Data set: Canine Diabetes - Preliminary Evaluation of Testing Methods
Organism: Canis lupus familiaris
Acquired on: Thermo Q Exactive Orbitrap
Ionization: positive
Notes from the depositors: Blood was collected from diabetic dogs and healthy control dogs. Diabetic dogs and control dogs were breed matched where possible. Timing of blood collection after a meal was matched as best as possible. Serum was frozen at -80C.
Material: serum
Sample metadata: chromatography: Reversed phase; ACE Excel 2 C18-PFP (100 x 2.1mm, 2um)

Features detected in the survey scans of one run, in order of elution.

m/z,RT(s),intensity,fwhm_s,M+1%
143.107,47,1.9e5,8,-
130.098,47,1.9e5,2,-
379.095,47,1.8e5,1,-
394.112,47,1.7e5,1,-
230.062,47,1.6e5,2,-
196.081,47,1.4e5,1,-
255.948,47,1.3e5,1,-
265.998,47,1.3e5,1,-
141.091,47,1.2e5,2,-
94.005,47,1.2e5,21,-
369.045,47,1.0e5,1,-
139.075,47,9.7e4,3,-
111.080,47,9.6e4,5,-
237.038,47,8.8e4,1,-
321.078,47,8.7e4,4,-
123.044,47,8.5e4,2,-
156.036,47,9.3e5,1,-
177.007,47,8.3e5,3,-
360.149,47,6.2e5,3,-
200.044,47,5.1e5,3,-
273.120,47,3.2e5,1,-
246.067,47,2.7e5,1,-
148.536,47,2.5e5,4,-
280.995,47,2.1e5,3,-
282.118,47,2.0e5,2,-
262.139,47,1.9e5,2,-
289.150,47,1.6e5,1,-
270.966,47,1.4e5,4,-
158.092,47,1.2e5,2,-
160.964,47,1.0e5,3,-
113.096,47,9.7e4,1,-
112.028,47,5.0e5,1,-
208.081,47,4.3e5,3,-
95.523,47,4.0e5,2,-
113.023,47,3.9e5,298,-
114.055,47,3.3e5,12,-
104.528,47,2.4e5,1,-
86.060,47,2.1e5,6,-
132.102,47,2.0e5,2,-
233.062,47,1.8e5,6,-
131.056,48,5.0e5,3,-
113.033,48,3.8e5,3,-
310.112,48,3.6e5,2,-
203.015,48,3.5e5,2,-
203.139,48,2.5e5,2,-
73.040,48,2.3e5,2,-
238.991,48,9.4e4,2,-
225.107,48,7.8e4,3,-
189.034,49,7.1e5,3,-
140.029,49,4.9e5,3,-
243.003,49,4.8e5,3,-
119.516,49,3.9e5,2,-
160.048,49,3.6e5,2,-
284.133,49,1.2e5,2,-
146.081,49,7.2e5,6,-
191.102,49,5.4e5,4,-
173.042,49,5.3e5,6,-
249.028,49,5.3e5,3,-
99.055,49,3.8e5,307,-
125.023,49,3.8e5,4,-
192.046,49,3.8e5,2,-
111.044,49,3.7e5,10,-
105.104,49,3.5e5,3,-
149.034,49,2.4e5,7,-
143.041,50,8.9e5,4,-
133.049,50,6.3e5,6,-
275.134,50,6.0e5,2,-
130.525,50,5.7e5,9,-
140.538,50,4.8e5,3,-
111.055,50,4.5e5,3,-
226.055,50,4.4e5,4,-
231.010,50,4.1e5,4,-
151.039,50,3.4e5,10,-
165.075,50,3.3e5,4,-
124.525,50,3.3e5,3,-
122.528,50,2.8e5,3,-
100.029,50,2.7e5,20,-
144.992,50,2.1e5,19,-
228.107,50,1.7e5,4,-
235.012,50,8.6e4,4,-
137.080,51,7.7e5,3,-
160.034,51,6.1e5,2,-
200.023,51,4.8e5,2,-
205.082,51,4.0e5,4,-
266.123,51,3.7e5,4,-
119.070,51,3.1e5,2,-
172.956,51,2.5e5,17,-
147.065,52,9.5e5,8,-
211.043,52,8.9e5,3,-
112.050,52,8.7e5,3,-
134.027,52,4.8e5,3,-
103.050,52,3.8e5,5,-
159.062,52,2.4e5,3,-
198.025,52,2.3e5,3,-
335.093,52,1.7e5,3,-
161.092,53,5.7e5,5,-
188.102,53,2.0e5,4,-
141.091,53,1.9e5,16,-
330.139,53,1.3e5,5,-
88.039,53,4.3e5,5,-
254.149,53,2.5e5,3,-
149.940,53,2.4e5,19,-
189.087,53,2.4e5,3,-
104.034,53,2.1e5,11,-
110.009,53,1.7e5,16,-
112.062,53,1.4e5,3,-
72.081,53,1.3e5,3,-
140.033,53,9.3e4,8,-
102.013,53,8.3e4,13,-
102.535,53,7.5e4,13,-
133.074,54,6.4e5,3,-
154.058,54,4.5e5,3,-
98.058,54,4.4e5,4,-
120.024,54,3.3e5,21,-
205.118,54,2.4e5,3,-
88.521,54,1.1e5,9,-
174.953,54,8.7e4,3,-
160.964,54,8.2e4,13,-
113.096,54,8.1e4,6,-
131.081,55,3.1e5,4,-
105.003,55,1.2e5,7,-
130.086,55,9.5e5,3,-
142.024,55,9.1e5,3,-
212.100,55,8.1e5,3,-
127.086,55,5.1e5,3,-
184.985,55,5.0e5,319,-
206.088,55,4.6e5,3,-
143.526,55,3.6e5,3,-
231.144,55,3.0e5,5,-
143.056,55,2.8e5,3,-
147.112,55,2.3e5,3,-
132.547,55,1.9e5,3,-
84.081,55,1.4e5,3,-
274.091,55,1.3e5,3,-
162.997,55,1.2e5,5,-
157.086,55,1.2e5,13,-
136.507,55,1.1e5,5,-
127.112,55,1.1e5,13,-
112.039,55,9.6e4,5,-
205.081,56,3.6e5,3,-
139.062,56,2.5e5,3,-
243.144,56,2.5e5,3,-
200.995,56,2.1e5,14,-
125.096,56,1.6e5,23,-
203.034,56,1.1e5,3,-
253.127,56,1.0e5,5,-
124.039,56,9.2e4,5,-
81.014,56,8.8e4,14,-
122.060,56,8.6e4,13,-
210.060,57,4.8e5,2,-
143.031,57,4.3e5,6,-
166.026,57,4.2e5,2,-
146.081,57,4.1e5,4,-
205.002,57,3.3e5,6,-
102.091,57,2.8e5,6,-
121.049,57,2.6e5,3,-
97.076,57,2.6e5,4,-
108.536,57,2.4e5,9,-
186.956,57,2.4e5,22,-
82.026,57,2.2e5,16,-
177.980,57,1.7e5,13,-
111.039,57,1.7e5,13,-
162.327,57,1.5e5,2,-
143.070,57,1.4e5,16,-
145.035,57,1.3e5,10,-
75.044,57,1.3e5,3,-
125.060,57,1.1e5,20,-
176.091,57,1.1e5,6,-
145.954,57,9.3e4,13,-
176.013,57,8.9e4,12,-
279.191,58,7.0e5,4,-
127.050,58,6.6e5,4,-
132.065,58,4.4e5,4,-
150.014,58,3.7e5,20,-
135.945,58,3.1e5,16,-
168.032,58,2.9e5,4,-
116.966,58,2.9e5,21,-
130.008,58,2.6e5,22,-
176.971,58,2.3e5,16,-
132.003,58,1.9e5,16,-
153.956,58,1.4e5,13,-
126.990,58,1.4e5,16,-
142.962,58,1.3e5,13,-
136.549,58,1.2e5,5,-
123.044,58,1.1e5,16,-
163.940,58,1.0e5,19,-
139.075,58,1.0e5,16,-
171.138,58,1.0e5,11,-
190.002,58,1.0e5,10,-
155.106,58,9.8e4,15,-
129.979,58,8.7e4,13,-
163.965,58,8.7e4,13,-
140.961,58,8.6e4,13,-
197.089,59,7.2e5,3,-
112.076,59,7.2e5,4,-
118.526,59,4.5e5,5,-
158.003,59,3.7e5,21,-
201.061,59,3.0e5,3,-
129.102,59,2.7e5,3,-
176.104,59,2.3e5,5,-
293.206,59,1.6e5,4,-
161.044,59,1.4e5,16,-
116.053,59,1.3e5,12,-
88.525,59,1.3e5,16,-
153.021,59,1.2e5,4,-
123.011,59,1.1e5,3,-
185.023,59,1.0e5,13,-
125.041,59,1.0e5,2,-
130.034,59,8.2e4,3,-
187.987,59,7.9e4,12,-
101.035,59,7.6e4,8,-
158.081,59,7.5e4,10,-
86.993,59,7.5e4,11,-
109.520,59,6.6e5,6,-
184.071,59,3.8e5,3,-
121.028,59,1.6e5,5,-
220.974,59,1.5e5,5,-
171.149,59,1.4e5,16,-
100.515,59,1.1e5,5,-
166.986,59,9.7e4,10,-
158.961,60,8.1e5,23,-
131.081,60,3.2e5,3,-
185.042,60,2.5e5,3,-
156.042,60,1.6e5,13,-
198.043,60,1.1e5,3,-
152.997,60,1.1e5,13,-
183.988,60,9.4e4,13,-
134.081,61,3.8e5,3,-
233.124,61,3.5e5,3,-
113.071,61,2.4e5,4,-
165.121,61,2.1e5,6,-
161.969,61,1.5e5,16,-
139.087,61,1.0e5,3,-
259.005,61,1.0e5,3,-
107.950,61,8.1e4,13,-
179.048,61,7.7e4,3,-
175.071,62,7.0e5,3,-
166.084,62,5.6e5,4,-
158.045,62,2.7e5,3,-
99.003,62,2.1e5,22,-
125.023,62,1.5e5,7,-
180.990,62,1.4e5,13,-
97.008,62,1.0e5,13,-
278.123,62,9.9e4,3,-
136.531,62,9.5e4,3,-
82.537,62,8.6e4,13,-
151.034,62,8.3e4,8,-
174.076,62,7.7e4,4,-
130.086,63,7.8e5,3,-
139.982,63,5.5e5,22,-
122.019,63,3.8e5,22,-
187.071,63,1.9e5,4,-
109.032,63,9.4e4,4,-
84.081,63,8.9e4,4,-
225.123,64,9.2e5,3,11
146.045,64,6.8e5,4,-
128.019,64,4.0e5,18,9
128.034,64,2.6e5,4,-
116.510,64,1.5e5,3,-
188.091,64,1.2e5,3,-
114.091,64,8.6e4,7,-
152.947,64,7.8e4,12,-
173.165,64,7.7e5,3,-
125.071,64,7.2e5,3,-
102.034,64,5.7e5,16,-
117.518,64,3.5e5,4,-
106.050,64,2.4e5,3,-
120.076,64,1.6e5,3,-
98.512,64,1.5e5,16,-
262.103,64,1.4e5,3,-
97.991,64,1.0e5,16,-
90.977,64,1.0e5,9,-
119.034,64,9.4e4,7,-
126.998,65,2.3e5,15,-
190.107,65,2.2e5,5,-
106.992,65,1.7e5,16,-
223.988,65,1.4e5,22,-
295.095,66,3.3e5,3,-
178.053,66,1.5e5,3,-
197.053,66,1.3e5,3,-
230.095,66,8.0e5,3,-
220.049,66,2.0e5,4,-
229.087,66,1.3e5,4,-
219.026,66,1.1e5,5,-
81.521,67,8.0e5,22,-
235.165,67,7.6e5,3,-
390.190,67,7.1e5,3,-
319.117,67,5.8e5,3,-
162.050,67,4.9e5,4,-
131.117,67,4.9e5,4,-
73.078,67,3.5e5,3,-
273.111,67,3.4e5,3,-
218.011,67,3.3e5,4,-
73.088,67,1.1e5,4,-
100.075,68,7.5e5,3,-
89.035,68,2.7e5,244,-
109.521,69,7.5e5,3,-
205.002,69,3.7e5,3,-
118.525,69,3.4e5,2,-
182.078,69,4.0e5,2,-
176.091,69,2.0e5,3,-
92.522,69,2.0e5,20,-
231.097,69,1.3e5,4,-
94.005,69,8.1e4,45,-
129.102,70,8.9e5,2,-
102.055,70,5.5e5,4,-
126.066,70,3.9e5,2,-
120.077,70,1.5e5,57,-
149.940,70,1.4e5,57,-
74.096,70,9.2e4,5,-
127.112,70,8.3e4,72,-
104.071,71,6.4e5,4,-
126.052,71,2.6e5,3,-
140.023,71,2.1e5,3,-
205.081,71,9.8e4,3,-
111.080,71,8.9e4,63,-
146.081,72,9.4e5,4,6
140.032,72,6.4e5,3,-
76.039,72,3.9e5,4,-
194.048,72,3.4e5,5,-
173.092,72,3.1e5,2,-
100.039,72,2.9e5,83,-
142.086,72,2.6e5,3,-
151.018,72,1.7e5,6,-
125.060,72,1.1e5,79,-
104.034,72,1.0e5,79,-
240.999,72,9.2e4,4,-
178.984,72,8.9e4,5,-
161.002,72,8.8e4,8,-
108.020,72,8.6e4,6,-
226.987,72,8.1e4,4,-
157.024,72,8.0e4,3,-
152.002,73,8.5e5,5,-
315.018,73,7.7e5,4,-
153.014,73,7.2e5,5,-
205.118,73,7.0e5,3,-
146.996,73,7.0e5,5,-
119.519,73,6.7e5,4,-
128.986,73,6.6e5,5,-
190.963,73,6.1e5,5,-
165.007,73,5.9e5,5,-
219.017,73,5.8e5,4,-
131.027,73,4.8e5,4,-
265.022,73,4.6e5,5,-
91.039,73,4.4e5,3,-
98.984,73,4.4e5,26,-
174.076,73,4.0e5,2,-
237.028,73,4.0e5,4,-
255.108,73,3.8e5,2,-
201.007,73,3.7e5,4,-
128.525,73,3.2e5,4,-
85.510,73,3.2e5,5,-
225.034,73,3.2e5,4,-
219.133,73,3.1e5,4,-
177.024,73,2.9e5,5,-
110.975,73,2.9e5,5,-
159.014,73,2.6e5,5,-
116.528,73,2.5e5,3,-
99.512,73,2.4e5,4,-
226.037,73,2.4e5,2,-
162.076,73,2.3e5,3,-
185.984,73,2.2e5,4,-
132.025,73,2.2e5,3,-
171.024,73,2.2e5,5,-
181.008,73,2.2e5,5,-
275.008,73,2.1e5,4,-
92.026,73,2.0e5,5,-
251.033,73,1.8e5,4,-
144.992,73,1.8e5,57,-
244.963,73,1.7e5,5,-
74.001,73,1.6e5,4,-
231.988,73,1.5e5,4,-
220.996,73,1.4e5,5,-
205.987,73,1.4e5,4,-
83.007,73,1.3e5,4,-
196.973,73,1.2e5,5,-
207.966,73,1.2e5,6,-
95.017,73,1.0e5,4,-
122.537,73,9.9e4,4,-
178.053,73,9.8e4,2,-
212.945,73,9.8e4,5,-
159.113,73,9.1e4,5,-
107.523,73,8.6e4,3,-
92.013,73,8.5e4,3,-
244.993,73,8.1e4,4,-
163.003,73,8.0e4,5,-
110.514,73,7.8e4,3,-
100.991,73,7.5e4,4,-
187.107,73,8.2e5,3,-
115.530,73,7.1e5,5,-
90.055,73,7.0e5,5,-
176.029,73,6.7e5,5,-
112.526,73,5.8e5,4,-
216.018,73,4.8e5,5,-
124.034,73,3.1e5,5,-
104.022,73,2.9e5,5,-
152.068,73,2.6e5,2,-
242.997,73,2.4e5,5,-
126.536,73,2.4e5,5,-
106.525,73,1.7e5,5,-
